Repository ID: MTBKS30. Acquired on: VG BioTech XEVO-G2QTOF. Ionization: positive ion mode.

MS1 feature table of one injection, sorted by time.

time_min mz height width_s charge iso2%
6.81 153.128 1.8e2 18 - -
6.81 156.989 1.5e2 7 - -
6.81 523.218 1.5e2 2 - -
6.81 169.979 1.7e2 8 - -
6.81 516.328 1.6e2 2 - -
6.82 130.007 4.0e2 4 - -
6.82 502.290 2.0e2 3 - -
6.82 436.251 1.9e2 6 - -
6.83 489.315 3.0e2 2 - -
6.83 419.256 2.2e2 3 - -
6.83 997.504 1.9e2 8 - -
6.83 518.348 1.5e2 2 - -
6.84 471.275 5.1e2 3 - -
6.84 527.243 4.8e2 3 - -
6.84 488.287 4.2e2 3 - -
6.84 490.321 3.4e2 3 - -
6.84 111.521 2.1e2 10 - -
6.84 417.240 1.8e2 5 - -
6.84 395.219 1.3e2 3 - -
6.85 128.948 1.9e2 10 - -
6.85 224.168 2.9e2 11 - -
6.85 91.502 1.6e2 11 - -
6.85 148.063 1.4e2 9 - -
6.86 425.303 5.6e2 8 - -
6.86 531.324 1.7e2 7 - -
6.91 530.309 5.3e2 9 1 -
6.91 107.085 5.1e2 5 - -
6.91 977.567 4.4e2 8 - -
6.91 498.247 3.4e2 8 - -
6.91 263.144 3.2e2 9 - -
6.91 516.730 2.5e2 5 - -
6.91 571.336 2.2e2 9 - -
6.91 190.957 1.6e2 10 - -
6.91 255.174 1.3e2 7 - -
6.93 267.134 3.1e2 9 - -
6.93 498.755 2.9e2 7 - -
6.93 487.274 1.9e2 9 - -
6.93 1004.579 1.8e2 8 1 -
6.93 990.572 1.7e2 9 - -
6.93 997.528 1.6e2 9 - -
